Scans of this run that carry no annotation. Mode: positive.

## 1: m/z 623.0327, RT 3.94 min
#M/Z;RA
331.9549;33
351.9590;15
393.9729;41
413.9800;20
415.9731;23
455.9873;34
475.9957;35
477.9917;36
540.0078;75
558.0161;31
623.0328;100

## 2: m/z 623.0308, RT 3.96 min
#M/Z;RA
269.9391;15
290.9268;14
331.9530;28
351.9597;18
393.9703;49
413.9753;29
415.9737;20
455.9866;35
475.9955;30
477.9897;55
540.0084;80
558.0171;39
623.0307;100

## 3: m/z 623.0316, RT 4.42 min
#M/Z;RA
289.9442;24
331.9535;25
393.9704;36
413.9766;27
415.9735;23
455.9875;31
475.9937;34
477.9888;48
540.0062;84
558.0167;29
623.0326;100

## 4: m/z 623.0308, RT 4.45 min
#M/Z;RA
269.9349;17
289.9403;17
331.9531;30
351.9615;23
393.9716;36
413.9767;33
415.9714;22
455.9869;34
475.9915;41
477.9893;50
540.0068;71
558.0132;36
623.0324;100

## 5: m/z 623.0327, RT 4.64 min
#M/Z;RA
331.9514;22
393.9706;44
413.9763;19
415.9724;21
455.9865;34
475.9918;26
477.9866;45
540.0051;73
558.0157;27
623.0322;100

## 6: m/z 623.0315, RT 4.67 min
#M/Z;RA
331.9534;22
351.9583;15
393.9700;38
413.9781;17
455.9889;21
475.9939;29
477.9915;36
540.0064;66
558.0135;21
623.0328;100

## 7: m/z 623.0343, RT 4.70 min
#M/Z;RA
331.9542;28
351.9611;20
393.9700;41
455.9878;24
475.9930;30
477.9881;29
540.0045;67
558.0168;31
623.0322;100

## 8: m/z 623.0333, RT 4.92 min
#M/Z;RA
289.9437;24
331.9521;28
393.9713;47
413.9767;28
475.9948;28
477.9923;37
540.0063;90
558.0145;39
623.0311;100

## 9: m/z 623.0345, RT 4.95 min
#M/Z;RA
269.9364;19
331.9551;17
351.9593;21
393.9690;29
413.9769;22
455.9856;20
475.9914;26
477.9887;29
540.0068;67
558.0130;22
623.0300;100

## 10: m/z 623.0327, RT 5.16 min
#M/Z;RA
331.9543;29
393.9708;39
413.9742;30
455.9901;30
475.9951;34
477.9926;25
540.0063;90
558.0179;35
623.0319;100

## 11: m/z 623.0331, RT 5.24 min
#M/Z;RA
331.9545;36
351.9610;25
393.9715;42
413.9744;33
455.9885;30
475.9931;32
477.9918;29
540.0077;81
558.0178;33
623.0312;100

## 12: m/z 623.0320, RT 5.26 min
#M/Z;RA
331.9536;20
393.9713;33
413.9767;33
475.9945;22
477.9887;30
540.0074;67
558.0162;29
623.0318;100

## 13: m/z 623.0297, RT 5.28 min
#M/Z;RA
289.9422;31
331.9526;31
351.9606;22
393.9712;43
413.9762;31
455.9883;30
475.9937;35
477.9904;46
540.0061;88
623.0312;100

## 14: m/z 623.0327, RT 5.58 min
#M/Z;RA
125.9911;18
331.9543;30
393.9731;40
413.9763;27
455.9852;27
475.9941;26
477.9898;41
540.0065;77
558.0123;26
623.0298;100

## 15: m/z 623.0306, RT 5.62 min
#M/Z;RA
331.9542;33
393.9700;53
413.9774;34
455.9877;30
475.9967;29
477.9886;33
540.0072;74
558.0183;27
623.0317;100

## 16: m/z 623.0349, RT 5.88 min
#M/Z;RA
331.9532;33
393.9675;33
475.9948;30
477.9927;50
540.0074;64
558.0145;24
623.0305;100

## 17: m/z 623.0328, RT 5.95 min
#M/Z;RA
351.9596;20
393.9681;29
413.9766;24
455.9873;22
475.9941;25
477.9899;28
540.0065;68
558.0168;36
623.0315;100

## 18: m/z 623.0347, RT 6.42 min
#M/Z;RA
331.9531;33
393.9719;48
415.9709;38
477.9883;48
540.0065;93
558.0178;35
623.0317;100

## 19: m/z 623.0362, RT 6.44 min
#M/Z;RA
331.9536;21
393.9704;34
455.9854;24
475.9932;31
477.9899;42
540.0035;64
623.0283;100

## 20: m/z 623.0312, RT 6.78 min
#M/Z;RA
393.9722;54
455.9868;32
477.9895;48
540.0049;70
623.0311;100

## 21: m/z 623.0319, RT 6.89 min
#M/Z;RA
393.9714;25
477.9881;34
540.0066;59
558.0194;27
623.0317;100

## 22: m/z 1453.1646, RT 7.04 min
#M/Z;RA
1445.5027;13
1449.8285;13
1450.1697;23
1450.5100;49
1450.8397;96
1451.1758;100
1451.5118;93
1453.1622;48

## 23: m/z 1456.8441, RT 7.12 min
#M/Z;RA
1446.8387;6
1447.5109;6
1450.1689;9
1450.5084;15
1450.8365;15
1451.1685;14
1451.5018;9
1452.1766;10
1452.5031;18
1452.8417;20
1453.1644;19
1453.4965;10
1453.8199;10
1454.1559;11
1454.4843;13
1454.8199;11
1455.1586;11
1456.8424;100

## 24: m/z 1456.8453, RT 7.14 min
#M/Z;RA
136.0744;5
1444.8346;6
1446.8257;8
1447.4978;6
1450.1660;7
1450.5076;10
1450.8326;11
1451.1747;14
1451.5146;10
1452.1740;7
1452.4978;19
1452.8346;23
1453.1630;22
1453.5055;14
1453.8307;15
1454.1538;16
1454.4902;21
1454.8192;15
1455.1532;19
1456.8407;100

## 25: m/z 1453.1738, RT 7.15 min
#M/Z;RA
1439.5007;4
1444.8397;9
1445.1742;10
1445.5033;10
1445.8330;6
1446.1708;7
1446.4960;7
1446.8312;7
1447.1608;5
1448.8318;6
1450.1705;5
1450.5077;34
1450.8435;70
1451.1758;100
1451.5117;100
1453.1688;23

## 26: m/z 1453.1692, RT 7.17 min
#M/Z;RA
1442.1678;3
1444.8348;5
1445.1731;6
1445.5087;7
1445.8325;6
1446.1689;5
1446.5051;4
1450.5070;28
1450.8436;67
1451.1759;100
1451.5084;98
1453.1703;21

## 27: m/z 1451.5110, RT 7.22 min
#M/Z;RA
136.0752;3
1441.8450;4
1444.8406;5
1445.1825;6
1445.5049;9
1445.8383;8
1446.1749;6
1446.5004;5
1446.8318;4
1447.1692;7
1447.4945;14
1447.8280;15
1448.1626;9
1448.4948;8
1448.8226;6
1449.1544;4
1449.8253;4
1451.5125;100

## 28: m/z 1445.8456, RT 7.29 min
#M/Z;RA
120.0802;5
1436.5012;9
1439.8337;9
1440.1808;12
1440.5123;11
1440.8389;7
1441.5029;13
1441.8292;39
1442.1625;53
1442.4956;41
1442.8273;30
1443.1613;26
1443.4924;17
1443.8253;9
1445.8433;100

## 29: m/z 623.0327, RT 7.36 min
#M/Z;RA
393.9715;34
415.9723;22
455.9867;21
540.0043;68
558.0150;28
623.0301;100

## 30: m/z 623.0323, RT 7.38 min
#M/Z;RA
331.9558;40
393.9707;52
413.9762;28
455.9869;50
475.9919;32
477.9885;45
540.0048;85
623.0298;100

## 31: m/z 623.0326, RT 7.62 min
#M/Z;RA
331.9556;25
393.9691;41
455.9882;26
477.9921;36
540.0069;71
558.0200;30
623.0333;100

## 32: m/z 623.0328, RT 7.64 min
#M/Z;RA
393.9703;34
455.9861;23
475.9946;28
477.9905;32
540.0052;61
623.0289;100

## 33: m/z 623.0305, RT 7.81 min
#M/Z;RA
289.9457;28
331.9543;26
393.9687;43
455.9860;28
475.9917;36
477.9884;44
540.0045;86
623.0301;100

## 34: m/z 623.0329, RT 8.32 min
#M/Z;RA
331.9518;27
393.9710;36
413.9757;27
455.9866;30
475.9921;28
477.9911;36
540.0074;68
623.0312;100

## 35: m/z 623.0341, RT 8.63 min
#M/Z;RA
331.9556;25
393.9688;37
413.9745;22
455.9886;31
475.9953;23
477.9882;33
540.0066;78
623.0296;100

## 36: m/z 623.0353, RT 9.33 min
#M/Z;RA
331.9534;30
393.9705;48
413.9772;29
475.9933;32
477.9901;33
540.0059;72
623.0323;100

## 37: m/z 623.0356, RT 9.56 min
#M/Z;RA
393.9708;40
455.9869;29
475.9919;30
477.9877;39
540.0062;79
558.0175;40
623.0305;100

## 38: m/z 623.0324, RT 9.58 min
#M/Z;RA
331.9540;30
393.9724;43
475.9929;31
477.9889;30
540.0067;73
558.0156;34
623.0299;100

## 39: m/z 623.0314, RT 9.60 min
#M/Z;RA
393.9740;39
475.9956;26
477.9891;43
540.0057;82
623.0322;100

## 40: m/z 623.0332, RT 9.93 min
#M/Z;RA
331.9523;29
393.9713;30
455.9886;30
540.0042;69
623.0300;100

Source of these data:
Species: Orbicella faveolata
Mass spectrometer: impact II
Preparation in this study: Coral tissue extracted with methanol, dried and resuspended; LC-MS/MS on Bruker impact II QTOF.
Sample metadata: setting: Looe; health: healthy (SCTLD absent); material: coral tissue extract; time: Winter
Data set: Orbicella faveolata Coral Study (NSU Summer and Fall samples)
